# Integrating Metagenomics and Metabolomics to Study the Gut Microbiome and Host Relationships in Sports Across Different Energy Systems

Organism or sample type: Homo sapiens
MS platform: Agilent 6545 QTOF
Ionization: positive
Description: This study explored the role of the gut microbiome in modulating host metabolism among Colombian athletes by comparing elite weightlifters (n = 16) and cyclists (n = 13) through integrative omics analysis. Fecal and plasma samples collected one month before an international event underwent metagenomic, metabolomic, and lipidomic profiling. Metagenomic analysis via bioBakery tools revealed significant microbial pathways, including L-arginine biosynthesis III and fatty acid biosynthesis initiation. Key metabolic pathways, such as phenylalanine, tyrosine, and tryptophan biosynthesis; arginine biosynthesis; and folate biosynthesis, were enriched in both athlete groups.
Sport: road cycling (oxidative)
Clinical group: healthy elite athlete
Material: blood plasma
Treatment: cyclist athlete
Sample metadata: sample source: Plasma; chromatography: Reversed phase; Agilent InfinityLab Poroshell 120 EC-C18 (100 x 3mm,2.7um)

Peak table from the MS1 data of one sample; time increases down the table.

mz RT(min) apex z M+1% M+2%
165.055 0.66 1.5e3 - - -
77.039 0.66 1.4e3 - - -
968.144 0.67 8.0e3 1 35 23
676.053 0.67 7.3e3 1 25 -
294.134 0.67 6.6e3 - - -
88.040 0.67 5.9e3 - - -
104.071 0.67 5.5e3 - - -
990.127 0.67 4.6e3 1 39 -
915.227 0.67 4.5e3 1 30 16
609.148 0.67 4.2e3 1 28 -
133.091 0.67 3.7e3 - - -
607.162 0.67 3.7e3 1 39 -
143.082 0.67 2.7e3 - - -
923.220 0.67 2.6e3 1 32 -
146.045 0.67 2.6e3 - - -
133.101 0.67 2.4e3 - - -
203.103 0.67 2.2e3 - - -
100.040 0.67 1.9e3 - - -
287.054 0.67 1.8e3 - - -
248.113 0.67 1.6e3 - - -
937.206 0.67 1.6e3 - - -
162.089 0.67 1.6e3 - - -
355.014 0.67 1.4e3 - - -
950.178 0.67 1.3e3 - - -
623.136 0.69 8.7e3 1 25 14
901.238 0.69 7.2e3 1 44 -
134.045 0.69 6.2e3 - - -
928.195 0.69 3.5e3 1 36 -
142.050 0.69 3.3e3 - - -
1005.083 0.69 1.8e3 1 65 -
133.032 0.69 1.6e3 - - -
115.079 0.69 1.4e3 - - -
658.086 0.69 1.3e3 - - -
60.045 0.69 1.3e3 - - -
235.093 0.71 7.3e3 - - -
188.079 0.71 7.2e3 - - -
983.103 0.71 4.3e3 - - -
872.184 0.71 3.0e3 1 39 -
86.086 0.71 2.6e3 - - -
636.104 0.71 2.5e3 - - -
